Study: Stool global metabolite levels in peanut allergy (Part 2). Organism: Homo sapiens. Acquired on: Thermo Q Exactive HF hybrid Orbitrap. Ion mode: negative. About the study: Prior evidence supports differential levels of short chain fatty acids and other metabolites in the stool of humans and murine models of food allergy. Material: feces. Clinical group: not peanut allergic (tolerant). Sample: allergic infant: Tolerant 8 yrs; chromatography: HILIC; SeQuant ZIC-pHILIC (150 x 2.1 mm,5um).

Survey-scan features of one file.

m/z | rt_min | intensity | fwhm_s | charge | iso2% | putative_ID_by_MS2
391.2858 | 3.38 | 2.5e8 | 15 | 1 | 3 |
297.1713 | 3.38 | 1.6e7 | 13 | 2 | - |
297.1345 | 3.38 | 2.6e6 | 11 | 1 | - |
449.3270 | 3.38 | 1.8e6 | 17 | 1 | - |
213.1605 | 3.38 | 7.4e5 | 11 | - | - |
200.1287 | 3.38 | 4.2e5 | 11 | - | - |
153.0186 | 3.38 | 3.5e5 | 11 | - | - |
461.2911 | 3.38 | 3.1e5 | 15 | - | - |
391.7858 | 3.38 | 2.9e5 | 11 | - | - |
296.1634 | 3.41 | 6.5e7 | 13 | 2 | - |
305.1870 | 3.41 | 1.1e7 | 10 | 1 | - |
593.3349 | 3.41 | 8.1e6 | 13 | 1 | - |
129.0912 | 3.41 | 1.4e6 | 9 | - | - |
195.0772 | 3.41 | 6.6e5 | 11 | - | - |
379.2126 | 3.41 | 6.2e5 | 11 | - | - |
395.1971 | 3.41 | 5.9e5 | 13 | 1 | - |
317.2121 | 3.41 | 4.4e5 | 11 | - | - |
495.3327 | 3.41 | 4.2e5 | 20 | - | - |
379.1793 | 3.41 | 4.1e5 | 11 | - | - |
985.6223 | 3.41 | 3.8e5 | 15 | 1 | - |
983.6099 | 3.41 | 3.7e5 | 11 | 1 | - |
164.0711 | 3.41 | 3.4e5 | 13 | - | - |
295.2460 | 3.41 | 3.4e5 | 9 | - | - |
142.0992 | 3.41 | 3.1e5 | 11 | - | - |
164.9774 | 3.41 | 2.9e5 | 10 | - | - |
93.0336 | 3.41 | 2.6e5 | 17 | - | - |
401.2539 | 3.41 | 2.5e5 | 9 | - | - |
295.1559 | 3.44 | 6.5e7 | 13 | 2 | - |
591.3191 | 3.44 | 1.2e7 | 12 | 1 | - | C33H43N4O6-
199.0760 | 3.44 | 8.7e6 | 13 | 1 | - |
310.1297 | 3.44 | 1.2e6 | 10 | 1 | - |
246.1547 | 3.44 | 8.0e5 | 28 | 2 | - |
237.1129 | 3.44 | 7.8e5 | 12 | 1 | - |
234.1547 | 3.44 | 6.3e5 | 15 | 2 | - |
467.3013 | 3.44 | 3.8e5 | 14 | - | - |
296.2571 | 3.44 | 3.6e5 | 15 | - | - |
389.4544 | 3.44 | 3.2e5 | 8 | - | - |
695.4628 | 3.44 | 3.2e5 | 8 | - | - |
393.1298 | 3.44 | 3.0e5 | 6 | - | - |
392.4327 | 3.44 | 2.9e5 | 17 | - | - |
235.1173 | 3.47 | 9.6e7 | 12 | 2 | - |
303.1715 | 3.47 | 4.4e7 | 10 | 1 | - |
294.1482 | 3.47 | 1.3e7 | 10 | 2 | - |
239.1287 | 3.47 | 6.2e6 | 10 | 1 | - |
373.0716 | 3.47 | 4.4e6 | 10 | 2 | - |
589.3029 | 3.47 | 3.8e6 | 12 | 1 | - |
471.2421 | 3.47 | 3.8e6 | 10 | 1 | - |
236.1151 | 3.47 | 3.1e6 | 10 | 2 | - |
265.1082 | 3.47 | 2.5e6 | 8 | - | - |
218.0852 | 3.47 | 1.0e6 | 8 | - | - |
211.1335 | 3.47 | 8.3e5 | 19 | 2 | - |
233.1469 | 3.47 | 8.3e5 | 15 | 2 | - |
243.1712 | 3.47 | 8.2e5 | 10 | - | - |
269.1757 | 3.47 | 8.1e5 | 19 | 2 | - |
199.1447 | 3.47 | 7.2e5 | 10 | - | - |
199.0970 | 3.47 | 7.0e5 | 10 | - | - |
221.1014 | 3.47 | 5.1e5 | 14 | - | - |
220.0974 | 3.47 | 4.0e5 | 8 | - | - |
451.3422 | 3.47 | 3.7e5 | 12 | - | - |
267.1599 | 3.47 | 3.7e5 | 14 | - | - |
374.0698 | 3.47 | 3.7e5 | 10 | 2 | - |
359.0804 | 3.47 | 3.7e5 | 10 | - | - |
481.3165 | 3.47 | 3.6e5 | 19 | - | - |
301.2019 | 3.47 | 3.4e5 | 30 | - | - |
204.0911 | 3.47 | 3.3e5 | 8 | - | - |
107.0491 | 3.47 | 3.2e5 | 10 | - | - |
229.1442 | 3.47 | 3.1e5 | 19 | - | - |
245.1468 | 3.47 | 2.8e5 | 18 | - | - |
409.1889 | 3.47 | 2.6e5 | 6 | - | - |
405.2644 | 3.51 | 1.1e6 | 19 | 1 | - |
138.0552 | 3.51 | 9.3e5 | 12 | - | - |
423.2753 | 3.51 | 8.6e5 | 18 | 1 | - |
235.0519 | 3.51 | 8.2e5 | 12 | 2 | - |
327.2177 | 3.51 | 7.0e5 | 27 | 1 | - |
186.1129 | 3.51 | 5.4e5 | 8 | - | - |
257.1393 | 3.51 | 5.4e5 | 16 | - | - |
208.1286 | 3.51 | 5.0e5 | 6 | 2 | - |
214.0936 | 3.51 | 3.5e5 | 8 | - | - |
337.1768 | 3.51 | 3.3e5 | 10 | - | - |
303.2171 | 3.51 | 3.2e5 | 14 | - | - |
293.1026 | 3.51 | 3.2e5 | 12 | - | - |
235.1809 | 3.51 | 3.0e5 | 16 | - | - |
441.2853 | 3.51 | 2.8e5 | 12 | - | - |
437.3271 | 3.51 | 2.8e5 | 16 | - | - |
182.0453 | 3.54 | 5.5e7 | 8 | 1 | - |
68.9946 | 3.54 | 9.4e6 | 6 | - | - |
164.1123 | 3.54 | 6.5e6 | 6 | 2 | - |
285.1133 | 3.54 | 5.3e6 | 8 | 1 | - |
112.9627 | 3.54 | 4.2e6 | 8 | - | - |
113.0057 | 3.54 | 3.2e6 | 6 | - | - |
226.9779 | 3.54 | 2.6e6 | 8 | - | - |
317.1505 | 3.54 | 2.3e6 | 10 | 1 | 23 |
220.1389 | 3.54 | 1.5e6 | 10 | 2 | - |
343.2121 | 3.54 | 1.4e6 | 12 | 1 | - |
273.1707 | 3.54 | 1.2e6 | 10 | - | - |
345.2278 | 3.54 | 1.1e6 | 12 | 1 | - |
163.1047 | 3.54 | 9.6e5 | 12 | - | - |
319.1663 | 3.54 | 9.1e5 | 8 | - | - |
257.1303 | 3.54 | 9.0e5 | 10 | 2 | - |
115.0528 | 3.54 | 7.2e5 | 6 | - | - |
198.1258 | 3.54 | 5.6e5 | 10 | - | - |
171.1020 | 3.54 | 5.3e5 | 18 | - | - |
267.1239 | 3.54 | 4.9e5 | 8 | - | - |
219.1308 | 3.54 | 4.5e5 | 16 | 2 | - |
301.1380 | 3.54 | 4.4e5 | 12 | - | - |
271.1549 | 3.54 | 4.3e5 | 12 | - | - |
335.1610 | 3.54 | 4.1e5 | 19 | - | - |
320.1558 | 3.54 | 4.1e5 | 12 | 2 | - |
421.2593 | 3.54 | 4.0e5 | 10 | - | - |
340.0949 | 3.54 | 3.8e5 | 10 | - | - |
203.1283 | 3.54 | 3.7e5 | 14 | - | - |
185.1177 | 3.54 | 3.6e5 | 10 | - | - |
254.1519 | 3.54 | 3.5e5 | 10 | - | - |
232.1390 | 3.54 | 3.4e5 | 18 | - | - |
241.1439 | 3.54 | 3.4e5 | 10 | - | - |
439.2706 | 3.54 | 3.4e5 | 10 | - | - |
197.1176 | 3.54 | 3.1e5 | 12 | - | - |
275.1862 | 3.54 | 2.9e5 | 8 | - | - |
210.1256 | 3.54 | 2.9e5 | 16 | - | - |
254.0721 | 3.54 | 2.8e5 | 6 | - | - |
241.0994 | 3.54 | 2.8e5 | 8 | - | - |
232.6417 | 3.54 | 2.8e5 | 12 | - | - |
327.1450 | 3.54 | 2.8e5 | 10 | - | - |
281.1400 | 3.54 | 2.6e5 | 12 | - | - |
112.9845 | 3.57 | 3.4e8 | 14 | 1 | - |
149.0599 | 3.57 | 8.0e7 | 8 | 1 | - |
115.0753 | 3.57 | 6.2e7 | 8 | 1 | - |
174.9853 | 3.57 | 8.7e6 | 10 | - | - |
407.2800 | 3.57 | 5.6e6 | 10 | 1 | 4 |
303.1530 | 3.57 | 2.4e6 | 8 | 2 | - |
227.1284 | 3.57 | 2.2e6 | 10 | - | - |
243.1144 | 3.57 | 1.8e6 | 8 | 2 | - |
302.1451 | 3.57 | 1.3e6 | 10 | 2 | - |
128.0833 | 3.57 | 1.3e6 | 6 | - | - |
249.0503 | 3.57 | 1.2e6 | 12 | 3 | - |
304.1608 | 3.57 | 1.1e6 | 8 | 2 | - |
271.1913 | 3.57 | 1.1e6 | 10 | 1 | - |
225.1127 | 3.57 | 9.1e5 | 8 | - | - |
202.1279 | 3.57 | 7.5e5 | 10 | - | - |
198.0803 | 3.57 | 7.2e5 | 8 | - | - |
607.3139 | 3.57 | 7.0e5 | 10 | 1 | - |
255.1598 | 3.57 | 6.8e5 | 27 | 2 | - |
229.1553 | 3.57 | 6.6e5 | 8 | - | - |
257.1756 | 3.57 | 6.1e5 | 10 | - | - |
565.3224 | 3.57 | 5.4e5 | 8 | - | - |
384.7030 | 3.57 | 5.3e5 | 8 | - | - |
242.1068 | 3.57 | 5.1e5 | 14 | - | - |
328.1530 | 3.57 | 4.8e5 | 8 | - | - |
209.0817 | 3.57 | 4.7e5 | 8 | - | - |
283.1550 | 3.57 | 4.4e5 | 8 | - | - |
399.2147 | 3.57 | 4.4e5 | 8 | 2 | - |
113.2701 | 3.57 | 4.0e5 | 6 | - | - |
112.7001 | 3.57 | 4.0e5 | 6 | - | - |
185.1290 | 3.57 | 3.8e5 | 9 | - | - |
321.1817 | 3.57 | 3.7e5 | 10 | - | - |
347.2436 | 3.57 | 3.5e5 | 14 | - | - |
311.1507 | 3.57 | 3.0e5 | 10 | - | - |
609.3297 | 3.57 | 3.0e5 | 10 | - | - |
299.1861 | 3.57 | 3.0e5 | 10 | - | - |
381.2280 | 3.57 | 2.8e5 | 8 | - | - |
184.0973 | 3.57 | 2.8e5 | 8 | - | - |
359.2071 | 3.57 | 2.6e5 | 14 | - | - |
319.1290 | 3.57 | 2.6e5 | 8 | - | - |
113.0063 | 3.61 | 3.9e6 | 9 | - | - |
323.1610 | 3.61 | 1.7e6 | 18 | 1 | - |
305.1505 | 3.61 | 5.7e5 | 10 | - | - |
172.0973 | 3.61 | 4.4e5 | 15 | - | - |
251.1287 | 3.61 | 3.3e5 | 19 | - | - |
150.0555 | 3.61 | 3.2e5 | 16 | - | - |
182.0818 | 3.61 | 3.1e5 | 15 | - | - |
331.1185 | 3.61 | 2.7e5 | 23 | - | - |
256.1322 | 3.61 | 2.5e5 | 8 | - | - |
112.9628 | 3.64 | 2.4e6 | 12 | - | - |
112.9636 | 3.64 | 1.5e6 | 9 | - | - |
193.0865 | 3.64 | 1.1e6 | 25 | - | - |
146.0241 | 3.64 | 5.9e5 | 14 | - | - |
127.0756 | 3.64 | 4.4e5 | 21 | - | - |
329.1029 | 3.67 | 9.7e5 | 22 | 1 | - |
150.0967 | 3.67 | 6.0e5 | 16 | 2 | - |
132.0447 | 3.72 | 1.1e6 | 14 | - | - |
134.0062 | 3.75 | 8.4e5 | 19 | 1 | - |
187.0608 | 3.75 | 2.6e5 | 19 | - | - |
101.0782 | 3.79 | 8.1e5 | 9 | - | - |
299.1497 | 3.79 | 2.8e5 | 54 | - | - |
137.0601 | 3.79 | 2.8e5 | 13 | - | - |
172.1098 | 3.82 | 1.7e6 | 20 | 2 | - |
121.0286 | 3.82 | 1.6e6 | 13 | 1 | - |
101.0779 | 3.82 | 9.8e5 | 11 | - | - |
101.0409 | 3.82 | 7.4e5 | 9 | - | - |
150.0011 | 3.87 | 2.4e6 | 11 | 1 | 3 |
101.0412 | 3.92 | 1.6e6 | 5 | - | - |
101.0777 | 3.94 | 1.6e6 | 5 | - | - |
187.0605 | 3.94 | 2.7e5 | 37 | - | - |
173.0814 | 3.94 | 2.6e5 | 19 | - | - |
91.0210 | 3.96 | 2.7e6 | 35 | 1 | 2 |
165.9784 | 3.96 | 1.6e6 | 12 | 1 | 7 |
101.0412 | 4.01 | 2.4e6 | 5 | 1 | - |
269.0664 | 4.01 | 4.4e5 | 27 | 1 | - |
101.0784 | 4.05 | 2.4e6 | 9 | - | - |
84.0079 | 4.05 | 3.1e5 | 35 | - | - |
